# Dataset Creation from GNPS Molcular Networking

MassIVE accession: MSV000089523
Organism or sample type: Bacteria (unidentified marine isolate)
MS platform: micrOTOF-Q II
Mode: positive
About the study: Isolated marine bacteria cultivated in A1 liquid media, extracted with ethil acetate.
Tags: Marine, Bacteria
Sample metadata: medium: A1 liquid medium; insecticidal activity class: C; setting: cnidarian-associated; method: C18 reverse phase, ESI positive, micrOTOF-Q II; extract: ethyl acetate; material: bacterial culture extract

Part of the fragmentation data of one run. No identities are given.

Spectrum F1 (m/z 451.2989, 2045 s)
Minor (up to 10%): [103.0398, 132.0709, 213.1005, 269.1322, 279.6992, 295.1827, 296.1798, 299.2928, 300.2992, 330.2000, 352.2029, 353.2166, 365.2466, 369.2248, 370.2215, 371.2244, 433.3747, 448.3794, 449.3836]
Intermediate (10 to 50%): [131.0251, 351.2094]
Dominant (over 50%): [451.2968]

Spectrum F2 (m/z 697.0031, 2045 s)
Intermediate (10 to 50%): [273.1857, 291.2209, 302.2055, 309.2855, 313.3132, 330.2386, 348.2537, 365.2556, 407.2954, 408.3070, 465.3410, 523.3764, 663.4601, 664.4427, 679.4611, 683.5295, 694.5602, 695.3206, 695.4916]
Dominant (over 50%): [117.0885, 311.2929, 349.2597]

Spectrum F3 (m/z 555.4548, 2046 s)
Minor (up to 10%): [88.0816, 259.1271, 260.0943, 273.1096, 315.2825, 326.1711, 330.1913, 345.2205, 372.2342, 385.2542, 387.2737, 483.7736, 501.4707, 522.3795, 540.2453, 552.2703, 553.2496, 553.6447]
Intermediate (10 to 50%): [386.2592, 526.3237, 552.5746]
Dominant (over 50%): [555.4565]

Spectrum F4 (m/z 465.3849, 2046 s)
Minor (up to 10%): [130.0636, 131.0215, 258.2148, 261.0237, 283.1492, 296.2313, 312.2694, 328.2025, 348.1876, 368.1947, 381.2278, 386.2016, 398.9149, 409.7387, 425.2798, 433.3791, 438.8840, 442.1944, 452.3343, 463.8328]
Intermediate (10 to 50%): [463.3956]
Dominant (over 50%): [465.3913]

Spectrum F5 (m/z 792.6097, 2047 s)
Minor (up to 10%): [117.0734, 131.1638, 283.2968, 311.3393, 335.7666, 342.3411, 369.3633, 370.3491, 387.2932, 400.3830, 415.2231, 445.4075, 495.2481, 542.3275, 545.3466, 589.3285, 590.2985, 600.8995, 620.3165, 672.6483, 729.5630]
Dominant (over 50%): [130.1582]

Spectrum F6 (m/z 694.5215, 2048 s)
Intermediate (10 to 50%): [118.0946, 291.2191, 309.2607, 331.2234, 347.2502, 369.3741, 389.2391, 408.3119, 429.2924, 465.3527, 466.3371, 487.3183, 505.3308, 545.3619, 603.3973, 657.4761, 679.4443, 692.4849]
Dominant (over 50%): [117.0889, 273.1837, 311.2998, 349.2566]

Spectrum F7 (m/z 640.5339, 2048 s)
Minor (up to 10%): [265.1708, 275.1114, 287.7066, 306.7350, 330.3174, 349.1997, 374.3256, 432.3833, 459.2865]
Intermediate (10 to 50%): [286.2674, 315.2827, 329.3002, 343.3148, 371.2426, 373.3219, 391.3407, 431.3681, 624.5204, 638.4967]
Dominant (over 50%): [285.2816, 623.5142, 640.5331]

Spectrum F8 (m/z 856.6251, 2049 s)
Intermediate (10 to 50%): [312.3708, 586.2100, 591.5733]
Dominant (over 50%): [124.0881, 191.2454, 283.3256, 289.1660, 295.7314, 302.7130, 305.2127, 331.2257, 341.3622, 345.2252, 368.2088, 382.8504, 389.2124, 473.8418, 487.3912, 664.4442, 686.5060, 699.3329, 755.3654]

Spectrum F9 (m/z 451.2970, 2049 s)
Minor (up to 10%): [105.0812, 111.1113, 131.0253, 132.0355, 213.0953, 256.2069, 283.2796, 284.3067, 295.1767, 299.3009, 345.2416, 346.2201, 352.2016, 357.3465, 369.2164, 409.3510, 426.2741, 434.2775, 449.3768]
Intermediate (10 to 50%): [282.2786, 351.2025]
Dominant (over 50%): [451.2971]

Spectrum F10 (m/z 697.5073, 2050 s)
Intermediate (10 to 50%): [133.0823, 273.1895, 292.2181, 302.2009, 349.2500, 370.2395, 387.2273, 407.2884, 415.2376, 447.2963, 465.3308, 561.3605, 695.4234, 695.5557]
Dominant (over 50%): [117.0947, 291.2167, 311.2966, 331.2206, 369.2380, 389.2457, 683.5223, 697.5081]

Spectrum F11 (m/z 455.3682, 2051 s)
Minor (up to 10%): [256.2004, 270.2003, 273.2342, 284.3090, 298.2675, 314.2728, 317.1924, 342.3018, 346.2343, 410.3745, 410.8558, 413.2704, 418.0248, 419.2739, 423.2626, 427.3133, 437.5219, 452.4474, 453.2125, 453.8181]
Intermediate (10 to 50%): [453.4173]
Dominant (over 50%): [455.3723]

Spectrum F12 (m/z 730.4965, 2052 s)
Minor (up to 10%): [133.0965, 292.7124, 321.7394, 371.2407, 570.2902, 572.3020, 711.5598]
Intermediate (10 to 50%): [345.2281, 355.2145, 370.2293, 386.2641, 387.2741, 518.3620, 558.3777, 699.4357, 700.4497, 717.4868]
Dominant (over 50%): [385.2605, 715.4738, 716.4800, 728.5860, 730.5049]

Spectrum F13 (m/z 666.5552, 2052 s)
Minor (up to 10%): [130.1522, 347.1712, 418.2352, 439.2032, 478.3345, 505.3322, 595.3573, 619.3277, 631.3834, 656.4955]
Intermediate (10 to 50%): [312.3023, 325.3047, 327.3336, 328.1269, 338.1734, 368.2607, 440.2097, 607.3886, 663.4389, 663.7751, 664.4567]
Dominant (over 50%): [311.2933]

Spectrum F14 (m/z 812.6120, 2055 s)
Intermediate (10 to 50%): [95.0871, 109.0979, 117.0843, 123.9421, 131.1077, 273.1742, 277.1703, 287.2156, 290.7462, 311.3198, 312.2621, 316.2589, 339.7258, 369.3743, 394.7052, 427.4185, 511.8680, 516.4316, 540.4033, 681.4353, 805.0865]
Dominant (over 50%): [812.6133]

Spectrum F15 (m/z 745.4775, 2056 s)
Intermediate (10 to 50%): [134.0885, 174.1282, 261.7170, 325.2954, 331.2281, 332.7126, 371.2250, 397.2437, 402.2621, 407.3307, 415.8088, 473.1216, 474.1170, 574.3874, 715.4265, 728.5424, 731.4680, 732.4648, 742.5662]
Dominant (over 50%): [341.3438, 727.5522, 743.4958]

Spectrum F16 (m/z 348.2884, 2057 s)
Minor (up to 10%): [96.0376, 111.0574, 112.0405, 118.0792, 119.0665, 124.0870, 130.1548, 134.0923, 262.1677, 265.1906, 272.2014, 277.1589, 278.1991, 279.1913, 290.2027, 292.1959, 302.1892, 317.2006, 321.1528, 327.1445, 346.2500]
Dominant (over 50%): [110.0591]

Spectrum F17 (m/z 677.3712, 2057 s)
Minor (up to 10%): [97.0942, 125.0994, 132.0831, 174.1245, 314.7188, 321.3113, 330.1943, 331.2122, 345.2251, 369.3731, 377.2488, 439.1958, 502.3297, 607.3784, 663.4410, 674.6911]
Intermediate (10 to 50%): [339.3463, 348.2423, 675.4925, 677.3740]
Dominant (over 50%): [338.3443, 347.2496]

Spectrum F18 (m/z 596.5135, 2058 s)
Intermediate (10 to 50%): [105.0278, 115.0872, 166.0787, 271.2704, 285.2673, 327.2122, 329.3043, 329.6806, 330.3051, 340.2178, 341.1120, 341.3269, 345.2921, 387.3305, 417.3604, 425.1790, 426.1843, 579.6020, 580.4620, 583.3799]
Dominant (over 50%): [579.4741, 594.5844]

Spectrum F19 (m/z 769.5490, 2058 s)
Intermediate (10 to 50%): [270.7078, 285.7050, 291.1972, 295.6885, 309.2838, 342.3346, 353.2103, 368.2384, 377.2270, 402.7825, 425.2898, 466.3465, 565.2932, 598.3846, 739.4926, 755.6195]
Dominant (over 50%): [117.0884, 274.1924, 341.3355, 387.2742, 761.0422, 767.5409]

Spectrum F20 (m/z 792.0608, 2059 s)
Intermediate (10 to 50%): [283.2938, 302.7168, 312.3106, 333.2003, 341.3381, 367.2511, 370.3404, 387.2755, 407.3155, 427.4065, 446.3024, 447.2854, 591.3046, 605.3311, 606.3291, 619.5408]
Dominant (over 50%): [130.1622, 311.3299, 369.3654, 589.3093, 590.3042, 604.3229]

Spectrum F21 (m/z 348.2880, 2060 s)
Minor (up to 10%): [92.0420, 94.0222, 107.0990, 111.0630, 117.0571, 124.0729, 174.1329, 250.1605, 265.1714, 272.1507, 273.2029, 276.1625, 280.1259, 290.1978, 303.2072, 305.2097, 307.2174, 316.2122, 331.1991, 334.2521, 346.2529]
Dominant (over 50%): [110.0594]

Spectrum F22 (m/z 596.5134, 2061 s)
Minor (up to 10%): [388.3365, 392.2468, 405.3515]
Intermediate (10 to 50%): [285.2795, 327.1971, 330.2978, 331.2500, 340.3001, 341.3213, 385.2613, 385.3777, 387.3479, 400.7081, 423.3441, 522.4146, 545.3687, 580.4711, 593.6463, 594.3631, 594.5931]
Dominant (over 50%): [329.3006, 579.4844]

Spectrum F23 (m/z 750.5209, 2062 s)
Intermediate (10 to 50%): [117.0881, 133.0825, 291.2133, 297.3267, 306.7394, 342.3570, 353.2047, 370.3636, 372.7592, 481.4068, 657.3402, 739.5312, 748.0392, 748.6895]
Dominant (over 50%): [311.3276, 341.3376, 369.3737, 735.6312, 736.6409, 747.5156, 748.5155, 750.5251]

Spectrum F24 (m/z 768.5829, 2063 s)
Minor (up to 10%): [95.0802, 99.0360, 302.2009, 305.6931, 333.2132, 341.3475, 353.2164, 369.3712, 385.3669, 387.2845, 419.3119, 474.3860, 492.8134, 507.2925, 565.7832, 751.4850, 752.5953, 757.5143, 761.5145, 766.3085, 766.5021]
Dominant (over 50%): [768.5775]

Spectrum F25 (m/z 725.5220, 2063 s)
Intermediate (10 to 50%): [105.0672, 133.0797, 276.1397, 280.1873, 283.2896, 289.1529, 295.6826, 372.2577, 385.2555, 385.3598, 387.2921, 390.2483, 421.2301, 437.7916, 553.3512, 605.5166, 711.5314, 722.4941]
Dominant (over 50%): [341.3364, 377.8184, 717.5040, 723.4551]

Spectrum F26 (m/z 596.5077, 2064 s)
Minor (up to 10%): [111.1097, 261.7099, 343.1287, 362.1958, 388.3572, 397.6945, 426.2958, 513.1693, 581.4456]
Intermediate (10 to 50%): [133.0845, 271.2520, 285.2830, 315.1831, 330.2982, 385.3509, 387.3375, 422.3094, 579.4784, 580.4819, 593.5691]
Dominant (over 50%): [329.3005, 594.5822]

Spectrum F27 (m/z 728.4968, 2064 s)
Intermediate (10 to 50%): [291.2215, 309.2560, 311.3331, 321.7416, 341.3456, 353.2157, 371.2346, 385.2574, 387.2758, 459.2794, 554.3246, 558.3929, 559.3718, 697.4374, 711.5484, 715.4620, 717.5062, 719.4672, 725.5422, 726.0239, 726.5299]
Dominant (over 50%): [701.4442]

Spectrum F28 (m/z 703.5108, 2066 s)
Intermediate (10 to 50%): [130.1517, 133.0854, 296.1858, 310.2473, 320.1776, 333.7845, 349.2359, 358.7698, 369.3708, 375.2199, 385.3747, 391.1909, 402.2917, 439.1895, 569.3359, 679.4436, 684.5192, 694.9781, 695.4799]
Dominant (over 50%): [341.3368, 701.5098, 703.5078]

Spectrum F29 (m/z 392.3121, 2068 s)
Minor (up to 10%): [110.0990, 149.0612, 276.1711, 278.1840, 279.1927, 290.1721, 313.1304, 322.1806, 330.0847, 337.1703, 345.1752, 352.3702, 357.2575, 360.2518, 361.2631, 375.2639, 376.2889, 377.3029]
Intermediate (10 to 50%): [109.0410, 126.0530]
Dominant (over 50%): [108.0423, 390.3151]

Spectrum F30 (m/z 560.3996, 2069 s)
Minor (up to 10%): [118.0550, 132.0739, 174.1327, 331.2166, 345.2266, 346.2258, 369.2191, 371.2147, 372.2622, 388.2834, 395.2420, 435.2852, 502.3131, 503.2864, 529.3287, 545.3658, 557.4459]
Intermediate (10 to 50%): [387.2780, 528.3304, 544.3754, 560.3931]
Dominant (over 50%): [558.3877]

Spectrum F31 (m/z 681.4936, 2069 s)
Intermediate (10 to 50%): [265.1548, 307.1707, 309.1888, 343.2114, 345.2513, 353.2053, 355.0624, 378.2990, 385.3784, 386.3695, 421.2429, 607.3785, 657.3480, 667.5278, 668.5121, 678.4023]
Dominant (over 50%): [133.0858, 254.1372, 341.3419, 347.2398, 429.0859, 679.4788]

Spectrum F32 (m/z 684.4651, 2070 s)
Intermediate (10 to 50%): [111.1120, 133.0839, 263.7093, 299.2799, 331.2105, 341.3442, 348.2477, 355.0522, 359.0318, 371.2133, 377.2369, 385.3672, 397.2574, 429.0966, 441.2719, 513.3773, 657.3707, 667.5215, 675.4659, 681.9795, 682.5569]
Dominant (over 50%): [347.2439]

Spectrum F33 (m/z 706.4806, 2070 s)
Intermediate (10 to 50%): [133.0848, 283.1770, 305.1689, 309.1875, 311.3262, 380.2580, 397.2480, 399.2592, 427.4061, 439.1275, 472.2899, 485.3736, 704.5851, 704.9294]
Dominant (over 50%): [101.0572, 295.6835, 341.3557, 377.2276, 516.3202, 697.4705, 703.4683, 703.9958]

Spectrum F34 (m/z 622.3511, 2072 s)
Minor (up to 10%): [325.3065, 337.1701, 343.1226, 369.1422, 369.2297, 370.2406, 371.2339, 386.1643, 403.1880, 420.2127, 429.2346, 432.2204, 590.3338, 620.4340, 620.6204]
Intermediate (10 to 50%): [116.0506, 172.1163, 419.2113, 433.2319, 589.3027, 622.3472]
Dominant (over 50%): [418.2057]

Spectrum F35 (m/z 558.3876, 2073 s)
Minor (up to 10%): [118.0596, 132.0787, 331.2145, 345.2336, 347.2477, 370.2339, 385.2604, 387.2826, 395.2486, 455.3265, 500.3162, 503.3165, 504.3394, 526.3174, 529.3306, 544.3652]
Intermediate (10 to 50%): [454.3208, 502.3207, 528.3243, 555.4593, 556.4460]
Dominant (over 50%): [558.3849]

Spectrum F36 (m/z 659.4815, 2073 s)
Intermediate (10 to 50%): [289.1670, 297.3033, 309.1915, 333.1802, 342.3290, 371.2236, 378.3078, 397.2398, 471.3355, 620.3226, 639.5001, 640.5134, 641.5042, 653.4564, 656.5074]
Dominant (over 50%): [341.3417, 377.2144, 385.3631, 459.2846, 524.8259, 657.4517, 659.4722]

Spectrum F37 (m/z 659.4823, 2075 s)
Intermediate (10 to 50%): [117.0910, 276.1529, 286.2451, 290.1728, 309.1877, 333.7781, 355.7950, 358.2606, 391.1811, 397.2480, 425.2954, 459.2787, 535.4352, 579.5004, 639.5042, 650.9766, 653.4313, 657.4492]
Dominant (over 50%): [333.1871, 341.3394, 377.2125, 385.3652]

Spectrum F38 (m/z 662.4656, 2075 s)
Intermediate (10 to 50%): [133.0849, 276.1438, 289.1519, 333.1813, 336.2499, 341.3444, 345.1739, 358.2706, 358.7661, 377.2182, 385.3798, 501.3392, 527.3184, 601.4596, 651.4330, 653.4427, 657.3486, 659.9756, 660.6011]
Dominant (over 50%): [314.2535, 397.2512, 662.4680]

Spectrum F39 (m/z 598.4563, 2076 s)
Intermediate (10 to 50%): [115.0742, 117.0903, 291.2127, 292.2125, 295.1870, 313.2237, 330.3089, 353.2022, 387.2565, 387.3248, 463.3736, 542.3069, 580.4728, 582.3479, 583.4195, 596.4461]
Dominant (over 50%): [285.2747, 329.3057, 347.3071, 415.2461, 579.4727, 596.5897]

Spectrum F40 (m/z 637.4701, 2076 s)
Intermediate (10 to 50%): [133.0841, 261.2051, 265.1623, 274.1894, 279.1800, 341.3511, 353.2259, 355.2354, 371.2458, 372.2444, 377.2196, 387.1862, 449.3933, 494.3084, 502.7990, 613.3364, 617.4282, 634.4641, 635.4166]
Dominant (over 50%): [343.3168, 385.3676, 623.5178]

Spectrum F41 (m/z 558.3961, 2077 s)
Minor (up to 10%): [102.1236, 313.1830, 315.1871, 353.1941, 385.2625, 388.2862, 398.2419, 414.1887, 439.3047, 487.2947, 500.3108, 503.3248, 504.3158, 526.2896, 528.3378, 541.3446]
Intermediate (10 to 50%): [347.2471, 387.2788, 502.3109, 555.4587]
Dominant (over 50%): [556.4628, 558.3898]

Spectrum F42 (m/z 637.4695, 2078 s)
Intermediate (10 to 50%): [117.0888, 133.0810, 254.1384, 297.3309, 336.2540, 342.3549, 343.3189, 353.2014, 355.7881, 371.2449, 377.2113, 377.7998, 502.8027, 535.4453, 613.3400, 623.5124, 624.5237, 634.4033, 635.6346]
Dominant (over 50%): [341.3394, 385.3651, 635.4263]

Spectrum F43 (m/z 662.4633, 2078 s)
Intermediate (10 to 50%): [111.1134, 113.0508, 133.0813, 270.7076, 271.2278, 298.1852, 311.2914, 320.1801, 327.1961, 357.7456, 385.4068, 479.2301, 660.0023]
Dominant (over 50%): [265.1693, 336.2462, 341.3376, 413.2638, 428.2752, 657.3728, 659.4780, 660.4799, 662.4548]

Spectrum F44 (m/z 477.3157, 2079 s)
Minor (up to 10%): [109.1135, 131.0239, 269.1259, 305.2212, 320.2482, 323.2889, 327.1988, 361.1681, 386.2458, 396.2366, 397.2146, 427.3034, 432.2759, 436.2126, 447.3858, 449.7750, 456.0752, 474.3838, 475.1179, 475.3916]
Intermediate (10 to 50%): [395.2355]
Dominant (over 50%): [477.3106]

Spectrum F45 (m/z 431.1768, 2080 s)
Minor (up to 10%): [262.1218, 290.1873, 307.2356, 311.1576, 318.2326, 325.1771, 334.0616, 351.4343, 360.2721, 370.2451, 385.0931, 385.2521, 387.2277, 399.1110, 400.1292, 401.1375, 415.3609, 417.1514]
Intermediate (10 to 50%): [416.1570, 429.3204]
Dominant (over 50%): [415.1456, 431.1747]

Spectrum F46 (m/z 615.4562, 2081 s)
Intermediate (10 to 50%): [133.0847, 254.1399, 276.1588, 314.2431, 333.1893, 336.2512, 342.3348, 353.2175, 358.2555, 377.2040, 386.3612, 415.2725, 416.2746, 421.2405, 441.2728, 472.2935, 557.3942, 606.9382]
Dominant (over 50%): [265.1687, 341.3392, 385.3503, 613.4266]

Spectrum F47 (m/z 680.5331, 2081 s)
Minor (up to 10%): [95.0792, 117.0947, 273.6970, 295.6745, 302.2126, 331.2484, 336.2469, 341.3332, 347.2466, 355.2272, 367.2280, 369.2320, 429.0818, 456.7945, 481.3346, 632.2140, 661.4441, 663.4643, 667.5301, 677.4933, 678.5145]
Dominant (over 50%): [680.5303]

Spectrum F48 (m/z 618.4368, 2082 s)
Intermediate (10 to 50%): [111.1087, 117.0939, 254.1414, 279.2027, 309.1855, 333.1860, 333.7714, 336.2528, 341.3296, 342.1970, 353.2241, 377.2227, 378.2273, 417.2364, 469.3664, 470.3586, 520.3473, 613.3554, 614.3382, 616.5811]
Dominant (over 50%): [615.4359, 616.4264]

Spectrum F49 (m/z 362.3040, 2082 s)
Minor (up to 10%): [96.0758, 102.1259, 118.0592, 248.1467, 261.1619, 262.1579, 263.1210, 266.1940, 275.1332, 278.0920, 278.1674, 279.2035, 288.1679, 291.1355, 292.1942, 305.1636, 315.1909, 332.2391, 347.2258]
Intermediate (10 to 50%): [125.0772, 360.2739]
Dominant (over 50%): [124.0721]

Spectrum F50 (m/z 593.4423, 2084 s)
Intermediate (10 to 50%): [111.1126, 265.1754, 287.2566, 309.1914, 333.1755, 341.3410, 375.2086, 377.2136, 387.2353, 432.2851, 433.3733, 445.3938, 501.3436, 505.3752, 547.3211]
Dominant (over 50%): [299.2811, 385.3620, 469.3530, 579.4840, 590.5543, 591.3832, 591.5609]

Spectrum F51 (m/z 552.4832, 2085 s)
Minor (up to 10%): [272.2519, 285.2709, 286.2840, 298.3479, 299.3004, 311.2673, 341.3492, 371.2324, 371.3501, 386.2354, 477.4026, 478.3012, 484.2701, 519.3401, 526.3091, 535.4725, 536.4467, 540.3268, 549.5189, 550.1184]
Intermediate (10 to 50%): [343.3194]
Dominant (over 50%): [550.6158]

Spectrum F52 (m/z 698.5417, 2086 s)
Intermediate (10 to 50%): [302.2154, 305.1927, 307.2193, 309.2586, 310.2876, 311.2961, 313.3057, 315.2853, 385.2643, 389.2541, 429.2936, 447.2869, 487.3266, 503.3339, 563.3779, 604.4315, 621.4345, 647.2736, 679.4875, 683.5573, 696.5773]
Dominant (over 50%): [698.5465]

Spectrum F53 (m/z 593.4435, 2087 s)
Intermediate (10 to 50%): [303.1606, 331.1848, 333.7739, 341.3374, 371.2330, 387.3452, 421.2367, 441.2586, 450.2769, 461.2850, 469.3624, 523.2739, 564.3612, 569.3096, 573.3330, 590.3662, 590.5521, 591.5651]
Dominant (over 50%): [133.0890, 385.3705, 579.4938, 591.3678]

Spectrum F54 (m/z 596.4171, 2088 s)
Intermediate (10 to 50%): [117.0846, 254.1409, 265.1761, 287.2018, 297.3067, 309.1933, 341.3386, 342.3434, 377.2046, 385.2382, 385.3535, 387.3328, 419.2268, 421.2414, 566.3536, 569.3113, 580.4824, 593.5748]
Dominant (over 50%): [299.2845, 327.2023, 579.4774, 594.5832]

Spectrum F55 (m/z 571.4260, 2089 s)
Intermediate (10 to 50%): [133.1027, 314.3023, 325.1631, 329.1943, 342.3364, 343.2189, 355.2092, 358.2307, 377.2009, 385.3579, 399.2547, 471.3228, 503.3050, 527.3916, 542.3110, 551.3157, 558.3482, 569.4343]
Dominant (over 50%): [341.3529, 371.2319, 568.5608, 569.5675]

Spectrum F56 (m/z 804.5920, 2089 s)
Intermediate (10 to 50%): [272.7285, 277.7115, 280.1871, 283.1631, 283.3034, 299.7211, 310.1827, 314.7188, 342.3360, 353.8018, 369.3642, 383.7380, 391.2890, 601.5676, 788.5906]
Dominant (over 50%): [251.1727, 295.2098, 339.2281, 341.3345, 399.3858, 653.3511, 804.6036]

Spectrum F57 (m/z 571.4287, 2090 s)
Intermediate (10 to 50%): [89.0554, 106.0605, 133.0823, 265.1765, 333.1753, 341.1860, 355.2216, 377.2076, 385.3779, 397.2375, 441.2750, 502.2850, 513.3738, 518.3035, 547.3043, 558.3401, 569.5829]
Dominant (over 50%): [353.2131, 371.2289, 542.3080, 568.5510, 569.3272]

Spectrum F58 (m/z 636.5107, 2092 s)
Minor (up to 10%): [119.0841, 133.0834, 227.1989, 288.2127, 309.7203, 342.7679, 346.7133, 359.2119, 385.3770, 389.2737, 450.7257, 465.3691, 588.3588, 617.4183, 619.4935, 623.4902, 633.4413, 633.5941, 634.6498, 635.0074]
Intermediate (10 to 50%): [634.4636]
Dominant (over 50%): [636.5015]

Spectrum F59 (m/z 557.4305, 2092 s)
Minor (up to 10%): [345.2268, 347.2408, 369.2342, 371.2256, 431.2121, 472.2729, 484.2725, 495.1049, 498.2750, 500.3125, 501.3190, 503.3200, 526.3299, 527.3265, 528.3151, 540.3363, 541.3215, 542.1374, 554.3848]
Intermediate (10 to 50%): [554.5504, 555.4588]
Dominant (over 50%): [557.4335]

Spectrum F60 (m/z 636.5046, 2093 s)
Minor (up to 10%): [95.0814, 109.1068, 133.0869, 199.1705, 227.2031, 283.1661, 311.3214, 331.2384, 339.2204, 369.2379, 371.2320, 385.3579, 417.2409, 574.3817, 588.3440, 617.4236, 619.4639, 633.4686, 633.5891, 634.4235, 634.6138]
Dominant (over 50%): [636.5044]
